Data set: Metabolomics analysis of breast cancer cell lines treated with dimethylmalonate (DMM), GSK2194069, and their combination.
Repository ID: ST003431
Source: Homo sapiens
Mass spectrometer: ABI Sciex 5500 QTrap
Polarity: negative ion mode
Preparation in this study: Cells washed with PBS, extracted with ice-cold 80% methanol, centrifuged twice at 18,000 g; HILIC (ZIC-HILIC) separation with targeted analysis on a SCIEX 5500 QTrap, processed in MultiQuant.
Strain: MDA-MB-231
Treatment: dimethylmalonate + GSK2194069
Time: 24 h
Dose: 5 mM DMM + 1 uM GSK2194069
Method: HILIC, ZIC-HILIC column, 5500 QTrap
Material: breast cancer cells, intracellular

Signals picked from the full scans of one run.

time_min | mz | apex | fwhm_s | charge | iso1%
0.82 | 253.217 | 1.6e3 | 8 | - | -
1.32 | 255.230 | 3.6e5 | 20 | - | -
1.35 | 253.217 | 2.6e4 | 24 | - | -
1.37 | 269.249 | 2.0e4 | 22 | - | -
1.37 | 227.202 | 1.7e4 | 15 | - | -
1.53 | 78.960 | 4.1e2 | 19 | - | -
1.64 | 195.045 | 2.2e4 | 5 | - | -
1.66 | 93.035 | 3.5e4 | 5 | - | -
1.68 | 78.960 | 9.2e2 | 5 | - | -
1.75 | 88.052 | 2.4e4 | 13 | - | -
2.19 | 195.045 | 5.2e3 | 8 | - | -
2.60 | 59.014 | 9.8e5 | 121 | - | -
2.73 | 44.998 | 2.0e6 | 120 | - | -
2.73 | 93.035 | 1.4e5 | 5 | - | -
2.73 | 195.045 | 7.4e4 | 5 | - | -
2.77 | 73.030 | 2.7e6 | 5 | - | -
2.77 | 88.052 | 3.1e5 | 5 | - | -
2.79 | 78.960 | 7.2e2 | 8 | - | -
2.81 | 78.960 | 9.2e2 | 8 | - | -
3.08 | 71.014 | 1.3e5 | 23 | - | -
3.10 | 87.009 | 8.6e4 | 25 | - | -
3.83 | 147.045 | 1.5e5 | 16 | - | -
3.90 | 78.960 | 1.7e3 | 6 | - | -
4.07 | 78.960 | 1.4e3 | 5 | - | -
4.24 | 78.960 | 1.4e3 | 4 | - | -
4.50 | 78.960 | 6.1e3 | 5 | - | -
4.72 | 78.960 | 4.8e4 | 7 | - | -
4.73 | 408.011 | 3.4e3 | 12 | - | -
4.74 | 78.960 | 4.3e4 | 3 | - | -
4.80 | 78.960 | 2.5e4 | 3 | - | -
4.92 | 78.960 | 6.5e3 | 6 | - | -
4.92 | 78.960 | 6.3e3 | 5 | - | -
4.93 | 120.012 | 4.4e4 | 17 | - | -
4.95 | 78.960 | 4.2e3 | 3 | - | -
5.00 | 408.011 | 4.4e2 | 3 | - | -
5.09 | 408.011 | 8.8e2 | 4 | - | -
5.31 | 78.960 | 3.9e3 | 4 | - | -
5.35 | 78.960 | 5.1e3 | 3 | - | -
5.38 | 120.012 | 3.3e4 | 8 | - | -
5.39 | 78.960 | 1.7e4 | 4 | - | -
5.44 | 78.960 | 3.7e4 | 4 | - | -
5.46 | 87.009 | 4.6e3 | 19 | - | -
5.50 | 408.011 | 3.1e4 | 5 | - | -
5.51 | 78.960 | 7.0e4 | 4 | - | -
5.53 | 78.960 | 7.1e4 | 4 | - | -
5.55 | 78.960 | 7.4e4 | 4 | - | -
5.56 | 78.960 | 7.9e4 | 9 | - | -
5.58 | 78.960 | 6.6e4 | 4 | - | -
5.60 | 78.960 | 5.9e4 | 4 | - | -
5.61 | 78.960 | 6.0e4 | 5 | - | -
5.65 | 78.960 | 4.7e4 | 4 | - | -
5.68 | 78.960 | 2.3e4 | 6 | - | -
5.70 | 78.960 | 2.0e4 | 4 | - | -
5.76 | 78.960 | 9.8e3 | 5 | - | -
5.77 | 78.960 | 7.1e3 | 5 | - | -
5.77 | 78.960 | 1.8e3 | 4 | - | -
5.81 | 408.011 | 1.4e3 | 6 | - | -
5.88 | 78.960 | 3.9e3 | 4 | - | -
5.90 | 78.960 | 4.1e3 | 9 | - | -
5.93 | 78.960 | 2.6e3 | 8 | - | -
5.99 | 78.960 | 1.1e4 | 8 | - | -
6.01 | 78.960 | 8.8e3 | 5 | - | -
6.02 | 408.011 | 2.1e3 | 5 | - | -
6.04 | 408.011 | 1.7e3 | 7 | - | -
6.08 | 272.900 | 1.8e5 | 12 | - | -
6.08 | 78.960 | 2.1e4 | 6 | - | -
6.10 | 78.960 | 1.6e4 | 9 | - | -
6.15 | 78.960 | 1.1e4 | 5 | - | -
6.15 | 408.011 | 1.2e3 | 11 | - | -
6.28 | 88.040 | 2.4e5 | 4 | - | -
6.28 | 78.960 | 4.8e4 | 8 | - | -
6.32 | 88.040 | 2.3e5 | 5 | - | -
6.32 | 408.011 | 2.0e4 | 9 | - | -
6.34 | 102.056 | 5.8e6 | 13 | - | -
6.34 | 128.035 | 1.9e6 | 13 | - | -
6.36 | 78.960 | 4.2e4 | 4 | - | -
6.39 | 78.960 | 4.2e4 | 5 | - | -
6.39 | 408.011 | 1.5e4 | 8 | - | -
6.41 | 79.957 | 7.4e6 | 14 | - | -
6.44 | 78.960 | 2.6e4 | 8 | - | -
6.48 | 78.960 | 1.2e4 | 8 | - | -
6.52 | 408.011 | 2.7e3 | 9 | - | -
6.58 | 78.960 | 3.7e3 | 6 | - | -
6.59 | 88.040 | 4.8e5 | 7 | - | -
6.61 | 115.004 | 1.3e5 | 7 | - | -
6.66 | 88.040 | 5.2e5 | 6 | - | -
6.66 | 115.004 | 1.0e5 | 4 | - | -
6.68 | 408.011 | 7.4e2 | 5 | - | -
6.75 | 78.960 | 7.4e2 | 12 | - | -
6.83 | 73.033 | 1.5e6 | 13 | - | -
6.83 | 99.009 | 1.7e5 | 13 | - | -
7.05 | 115.004 | 1.6e4 | 7 | - | -
7.07 | 78.960 | 1.5e3 | 12 | - | -
7.09 | 115.004 | 1.1e4 | 5 | - | -
7.12 | 408.011 | 9.8e2 | 8 | - | -
7.16 | 79.957 | 3.5e4 | 9 | - | -
7.18 | 115.004 | 3.2e4 | 5 | - | -
7.20 | 74.007 | 9.2e3 | 13 | - | -
7.22 | 120.012 | 3.1e4 | 11 | - | -
7.24 | 120.012 | 6.1e4 | 5 | - | -
7.28 | 78.960 | 1.6e3 | 11 | - | -
7.36 | 408.011 | 9.8e2 | 6 | - | -
7.43 | 71.014 | 8.3e5 | 13 | - | -
7.43 | 71.014 | 2.2e5 | 13 | - | -
7.45 | 115.004 | 2.2e6 | 13 | - | -
7.47 | 78.960 | 2.4e3 | 9 | - | -
7.58 | 78.960 | 1.8e3 | 8 | - | -
7.60 | 408.011 | 3.4e2 | 15 | - | -
7.83 | 88.040 | 1.6e4 | 33 | - | -
7.85 | 78.960 | 2.1e3 | 6 | - | -
7.92 | 78.960 | 1.7e3 | 8 | - | -
7.94 | 426.020 | 2.7e4 | 12 | - | -
7.96 | 408.011 | 4.8e4 | 8 | - | -
8.25 | 78.960 | 1.3e3 | 5 | - | -
8.47 | 99.009 | 2.4e3 | 17 | - | -
8.59 | 78.960 | 1.2e3 | 6 | - | -
8.75 | 111.009 | 2.3e6 | 28 | - | -
8.80 | 78.960 | 1.2e3 | 6 | - | -
8.88 | 78.960 | 1.3e3 | 4 | - | -
9.11 | 173.009 | 2.7e5 | 36 | - | -
9.14 | 408.011 | 2.1e2 | 3 | - | -
9.31 | 78.960 | 1.9e3 | 5 | - | -
9.51 | 78.960 | 1.2e3 | 3 | - | -
9.87 | 78.960 | 1.1e3 | 3 | - | -
12.96 | 131.083 | 5.3e5 | 20 | - | -
12.96 | 156.078 | 3.2e4 | 20 | - | -
